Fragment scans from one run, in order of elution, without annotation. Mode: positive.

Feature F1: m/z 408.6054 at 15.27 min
strong (>30%): 350.206 364.318 366.274 367.299 380.249 390.336 391.244
medium (5-30%): 195.123 211.137 226.092 239.061 240.157 255.195 265.066 267.125 268.141 281.156 283.134 351.265 363.260 379.332 381.217

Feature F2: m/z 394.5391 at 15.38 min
strong (>30%): 134.064 322.218 323.228
medium (5-30%): 135.095 173.106 268.014 282.189 324.247
weak (<5%): 171.105 180.968 185.115 197.112 199.142 211.157 212.101 266.975 268.279 269.086 283.214 308.146 375.401 376.318

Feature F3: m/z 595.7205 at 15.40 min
strong (>30%): 313.152
medium (5-30%): 255.097 271.125 314.166 576.482 577.251
weak (<5%): 213.142 256.151 272.082 315.053 340.199 464.491 511.247 536.416 537.432 540.492 551.570 576.993 578.250 578.442 585.411 586.148

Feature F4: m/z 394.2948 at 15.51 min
strong (>30%): 268.152 269.140
medium (5-30%): 134.064 171.047 199.078 211.119 215.182 225.110 227.103 241.148 251.147 267.140 270.161 283.178 309.169 323.178 335.262 375.273
weak (<5%): 173.059 253.126 311.176 336.286

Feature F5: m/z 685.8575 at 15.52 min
strong (>30%): 250.959 273.084 275.129 345.147 486.116 515.147 565.085 568.397 599.272 608.303 629.462 640.991 651.428 675.786
medium (5-30%): 306.928 405.210 428.397 436.053 501.084 571.271 618.521 653.397

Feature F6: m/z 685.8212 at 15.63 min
strong (>30%): 371.218 429.255 599.254 611.354 613.326 643.328 649.330 683.384
medium (5-30%): 296.992 427.272 555.208 577.520 585.335 586.391 596.335 612.342 617.475 627.381 650.582 655.430 665.443 667.489

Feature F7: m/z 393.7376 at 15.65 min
strong (>30%): 268.123 269.150
medium (5-30%): 134.084 173.109 187.089 199.087 211.132 213.157 229.115 251.167 267.148 283.199 309.174 322.242 323.185 335.263 337.208 365.217 375.184 377.281
weak (<5%): 171.069 227.159

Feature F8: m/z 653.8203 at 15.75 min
strong (>30%): 313.151 371.229
medium (5-30%): 271.091 317.193 329.144 330.162 372.197 373.152 619.514
weak (<5%): 314.090 314.261 318.176 373.279 479.345 505.299 603.585 607.433 616.359 634.436 635.276 637.457 651.520

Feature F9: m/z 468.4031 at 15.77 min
strong (>30%): 397.274 398.252
medium (5-30%): 342.244 343.276 344.192 449.302 450.357
weak (<5%): 213.103 255.222 257.222 258.131 271.226 283.047 299.104 371.271 399.231 407.214 413.199 423.270 448.331 451.380 458.729

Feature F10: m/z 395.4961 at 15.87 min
strong (>30%): 251.152 269.170 293.227 311.202 377.278
medium (5-30%): 173.098 211.123 227.129 237.150 241.144 253.173 268.155 270.167 271.200 283.192 294.243 307.272 312.218 325.240 335.207 337.279 378.290

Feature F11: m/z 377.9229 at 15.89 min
strong (>30%): 251.151 253.149 293.197
medium (5-30%): 157.152 159.129 171.117 183.126 185.137 197.149 199.149 211.179 213.189 225.162 227.189 252.176 269.220 283.210 294.196 295.179 297.217 307.188 309.207

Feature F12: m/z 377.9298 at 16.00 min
strong (>30%): 157.054 159.115 171.133 251.170 253.152 293.178 295.159
medium (5-30%): 183.146 185.138 197.111 199.138 213.162 225.147 227.146 239.188 252.206 269.195 279.223 283.275 294.155 307.170 309.192

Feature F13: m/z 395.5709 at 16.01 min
strong (>30%): 269.144 293.202 311.180 377.288
medium (5-30%): 237.121 241.178 251.167 253.158 254.157 270.187 271.154 283.250 294.223 297.134 307.190 308.229 312.179 313.259 325.209 335.219 337.303 378.336

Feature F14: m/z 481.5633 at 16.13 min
strong (>30%): 355.180
medium (5-30%): 283.113 325.195 356.197 453.267
weak (<5%): 217.067 231.012 239.100 266.145 301.241 326.208 353.183 357.130 363.209 394.897 410.198 411.414 449.461 454.139 463.177 464.454 465.275

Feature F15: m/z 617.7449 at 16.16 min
strong (>30%): 599.465 600.464
medium (5-30%): 281.225 317.289 337.262 362.116 414.272 499.273 507.341 515.326 516.254 525.303 525.526 531.161 543.377 546.092 556.336 557.520 558.416 559.399 598.396 601.338

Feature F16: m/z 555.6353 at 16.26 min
strong (>30%): 519.374
medium (5-30%): 461.384 520.360 521.360
weak (<5%): 237.163 273.083 275.140 323.090 323.348 327.102 371.188 462.368 467.156 499.366 511.215 536.427 537.229

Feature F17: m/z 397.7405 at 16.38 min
strong (>30%): 253.098 271.134 309.128 313.172 327.218 379.334
medium (5-30%): 159.159 175.100 177.148 213.137 215.184 229.204 243.184 255.228 257.190 267.193 273.215 281.120 285.203 310.181 328.247 380.351

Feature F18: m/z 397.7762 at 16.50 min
strong (>30%): 379.288
medium (5-30%): 157.055 177.075 199.067 201.083 213.109 219.076 225.110 229.181 230.947 239.095 253.161 254.134 256.199 271.167 294.172 295.217 309.233 312.165 327.233 378.281 380.350

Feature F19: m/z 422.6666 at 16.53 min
strong (>30%): 134.102 336.251 337.240
medium (5-30%): 135.102 148.110 296.207 322.213 323.247 338.257 350.330 351.256 378.286
weak (<5%): 120.091 149.104 180.027 190.112 195.085 210.137 274.330 297.223 361.267 377.207

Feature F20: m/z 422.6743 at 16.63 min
strong (>30%): 134.096 336.235 337.233
medium (5-30%): 148.109 296.217 322.232 338.204 350.254
weak (<5%): 117.066 120.104 135.086 149.099 162.137 176.120 190.140 252.074 297.213 323.257 339.308 351.336 365.315 377.199

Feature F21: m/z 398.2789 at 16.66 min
strong (>30%): 295.212 312.189 314.240 378.345 379.305 380.376
medium (5-30%): 183.065 217.075 218.090 225.138 252.126 253.207 271.154 272.241 294.250 311.203 313.192 356.147 381.156 382.220 383.268 396.267

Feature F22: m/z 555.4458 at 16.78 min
strong (>30%): 327.201 371.126 467.205 511.232 526.100 536.394 537.239 538.387 539.034 544.845
medium (5-30%): 276.189 283.127 289.993 301.120 328.239 383.203 388.772 449.362 465.179 474.430 510.482 539.437

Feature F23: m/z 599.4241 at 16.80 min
strong (>30%): 273.087 371.161 400.334 418.210 436.246 467.287 473.334 555.120 555.326 563.476 579.445 581.357 582.323
medium (5-30%): 243.022 317.072 318.218 364.053 375.178 400.053 412.301 497.241 511.158

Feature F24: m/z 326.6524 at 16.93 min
strong (>30%): 186.195
medium (5-30%): 187.173
weak (<5%): 150.959 172.134 183.115 184.143 185.138 224.866 230.090 266.147 270.959 279.991 297.084 306.178 308.269

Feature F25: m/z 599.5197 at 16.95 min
strong (>30%): 539.404 540.438 565.399
medium (5-30%): 415.190 427.292 439.209 447.366 467.147 507.358 511.216 537.264 538.366 541.339 544.334 553.238 555.310 556.156 580.324 581.249 581.806 582.307 582.512

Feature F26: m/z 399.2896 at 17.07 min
strong (>30%): 255.163 381.366
medium (5-30%): 123.074 159.106 187.140 189.150 199.090 201.213 213.070 216.984 219.162 227.092 241.116 253.181 256.112 259.135 281.168 283.130 297.272 299.058 327.249 382.309

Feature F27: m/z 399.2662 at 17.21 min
strong (>30%): 131.124 157.117 171.122 191.001 201.067 204.206 211.015 212.185 253.139 280.991 283.274 287.261 311.190 325.241 328.318 341.301 361.121 379.222 381.337 382.130
medium (5-30%): 119.064 133.073

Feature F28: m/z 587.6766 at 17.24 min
strong (>30%): 288.116 335.130 474.347 527.313 530.307 531.229 531.560 568.426 569.445 571.084
medium (5-30%): 257.209 373.233 393.211 415.116 420.804 497.241 517.852 522.365 529.197 565.609 570.527 571.469

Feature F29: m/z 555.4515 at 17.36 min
strong (>30%): 538.480 539.453
medium (5-30%): 273.080 291.050 327.049 371.123 511.188 520.399 520.611 521.501 537.296
weak (<5%): 213.031 282.305 298.207 415.379 449.397 496.214 503.323 536.473 536.903 540.318 553.555

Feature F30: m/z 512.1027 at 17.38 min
strong (>30%): 494.504 495.461
medium (5-30%): 283.180 284.239 377.238 493.387
weak (<5%): 228.192 253.127 254.116 327.033 327.279 350.071 376.001 379.245 387.941 411.172 448.368 464.211 465.277 467.211 476.160 492.744

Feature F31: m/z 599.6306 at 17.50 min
strong (>30%): 279.124 311.300 327.268 343.182 401.225 402.267 438.353 493.225 555.257 556.156 580.415 581.276
medium (5-30%): 288.094 312.318 339.053 358.178 378.334 423.353 539.315 550.303 559.269 582.323

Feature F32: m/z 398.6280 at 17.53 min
strong (>30%): 129.122 147.135 159.049 173.073 175.197 199.130 212.209 253.249 256.295 281.309 298.044 313.244 322.116 327.223 328.086 337.377 352.357 379.277 380.322 381.102 382.255 383.380

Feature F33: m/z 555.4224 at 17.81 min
strong (>30%): 371.187 526.068 536.495 537.492 538.413 539.083
medium (5-30%): 327.141 335.236 337.145 423.208 459.450 472.307 494.178 497.033 511.205 513.141 514.239 514.680 521.337 537.307 539.523 542.202

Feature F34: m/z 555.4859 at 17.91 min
strong (>30%): 300.217 371.167 511.431 513.150 533.542 534.446 536.084 536.393 537.387 538.527 539.039 543.854 545.362
medium (5-30%): 270.134 352.274 419.205 462.897 497.741 533.122 535.741 537.089 538.180

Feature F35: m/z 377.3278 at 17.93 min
strong (>30%): 157.105 159.083 171.132 183.111 197.091 249.144 250.038 251.111 252.178 253.154 283.183 293.195
medium (5-30%): 129.124 185.059 211.050 237.108 254.148 291.183 292.078 294.198 307.131 322.159

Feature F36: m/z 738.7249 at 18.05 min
strong (>30%): 276.249 456.354 474.367 558.488 576.513
medium (5-30%): 236.133 259.259 277.222 294.206 300.286 396.323 457.305 482.392 483.396 500.341 538.403 539.627 556.425 559.525 560.557 574.524 720.539

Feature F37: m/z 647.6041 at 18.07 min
strong (>30%): 385.192 441.261 591.357
medium (5-30%): 273.136 291.130 329.115 339.303 347.195 386.178 423.136 442.297 479.155 512.023 513.381 514.433 535.281 587.229 592.321 593.337 617.701 628.325 639.362

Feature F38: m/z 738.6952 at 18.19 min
strong (>30%): 276.245 456.345 474.387 538.487 558.516 559.498 576.483
medium (5-30%): 236.163 259.297 277.228 396.446 457.340 480.297 482.349 483.349 500.273 539.425 556.473 560.543 561.562 574.428 577.437

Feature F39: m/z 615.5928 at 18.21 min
strong (>30%): 253.204 505.382 523.513 597.167 597.546
medium (5-30%): 261.169 305.022 371.115 377.101 409.254 411.409 421.242 425.396 506.417 519.395 523.841 585.428 586.441 596.465 602.085 603.039 609.149

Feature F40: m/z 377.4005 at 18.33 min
strong (>30%): 159.119 171.096 183.076 251.137
medium (5-30%): 142.048 147.156 155.048 157.046 160.115 175.186 197.057 211.081 213.093 223.069 226.076 249.138 252.158 253.132 277.124 293.198 294.181 361.231

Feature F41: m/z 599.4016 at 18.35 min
strong (>30%): 407.085 430.776 445.275 468.272 476.777 493.144 500.198 519.960 540.617 547.051 552.743 553.107 553.924 555.161 558.211 558.700 576.241 579.310 579.786 580.270 580.464 581.219

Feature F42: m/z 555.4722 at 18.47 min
strong (>30%): 249.116 316.116 345.867 361.858 405.199 455.110 455.312 458.278 481.028 491.245 492.571 493.152 493.407 495.239 498.442 511.303 522.551 523.479 528.941 532.709 537.171 552.858

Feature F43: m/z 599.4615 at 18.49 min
strong (>30%): 467.179 538.767 547.617 553.741 555.255 556.182 561.678
medium (5-30%): 229.022 313.178 314.209 362.147 416.180 493.271 502.073 535.230 541.738 542.897 557.992 559.054 566.494 577.595 580.601

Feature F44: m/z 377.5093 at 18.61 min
strong (>30%): 159.118 171.092 251.127
medium (5-30%): 155.034 157.081 160.088 185.117 197.111 209.087 213.099 223.051 249.189 250.159 253.160 293.161 294.136 307.244 319.170 320.797 356.846 358.834 361.053

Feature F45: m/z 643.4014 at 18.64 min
strong (>30%): 501.710 542.489 542.677 543.738 551.003 551.550 555.192 568.082 582.653 583.493 585.105 585.726 596.989 597.478 597.998 599.084 599.270 617.647 625.585 625.878 626.554 639.521

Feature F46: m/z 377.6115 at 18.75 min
strong (>30%): 157.098 171.115 251.153
medium (5-30%): 142.069 155.098 159.131 172.015 183.052 185.095 195.039 196.959 197.193 198.073 223.085 237.220 252.124 253.108 281.174 283.256 293.175 294.136 363.290

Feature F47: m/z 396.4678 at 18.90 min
strong (>30%): 252.135 253.129 271.199 311.148 337.281 363.268 364.272 377.299 378.300
medium (5-30%): 199.111 211.090 226.164 251.138 269.118 270.112 293.196 297.186 307.156 310.133 351.092 354.143 388.163

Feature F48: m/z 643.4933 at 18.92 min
strong (>30%): 317.054 327.178 462.775 511.218 542.581 550.773 550.991 554.949 566.023 569.397 575.179 580.491 582.580 595.555 596.243 596.538 599.222 605.654 609.054 613.971 625.207 626.840

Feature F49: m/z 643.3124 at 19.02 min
strong (>30%): 281.147 418.053 467.210 493.246 494.522 543.179 544.689 549.938 551.711 552.019 564.794 591.022 599.188 607.398 613.522 617.181 620.492 621.366 624.928 625.262 627.084 632.546

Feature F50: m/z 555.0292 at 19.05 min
strong (>30%): 371.052 492.053 526.958 533.334
medium (5-30%): 312.986 493.425 511.261 525.835
weak (<5%): 534.969

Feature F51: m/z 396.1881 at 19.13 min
strong (>30%): 251.162 252.112 253.151 271.190 337.263 338.307 363.259 364.313 376.284 377.275 378.278
medium (5-30%): 157.102 185.080 197.088 199.191 209.061 217.177 269.180 293.171 313.302 379.392 381.253

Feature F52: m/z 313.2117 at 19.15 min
strong (>30%): 102.991 123.160 172.897 177.146 187.084 211.004 237.231 239.202 257.187 293.904 299.131
medium (5-30%): 145.102 149.135 151.041 181.052 265.119 269.115 292.177 292.772 293.118 296.147 310.898

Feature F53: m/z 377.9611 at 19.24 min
strong (>30%): 157.110 159.108 171.026 185.107 197.164 253.122
medium (5-30%): 129.128 131.072 135.137 141.996 147.122 172.085 173.059 199.081 201.108 205.148 225.116 251.117 293.256 295.179 307.197 309.195

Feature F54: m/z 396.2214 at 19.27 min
strong (>30%): 251.181 253.122 269.157 271.086 363.297 376.271 377.205
medium (5-30%): 171.174 217.096 241.156 252.128 254.155 268.094 270.114 293.116 297.314 335.397 337.244 338.056 367.240 378.180 379.264

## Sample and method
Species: Fungi
MS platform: amaZon X
Preparation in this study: Crude extracts of fungal strains in pure culture analysed by UPLC-ESI-MS/MS on an amaZon X ion trap.
Sample: method: UPLC-ESI-MS/MS, amaZon X; material: crude extract of pure fungal culture; setting: root endosphere isolate
Study: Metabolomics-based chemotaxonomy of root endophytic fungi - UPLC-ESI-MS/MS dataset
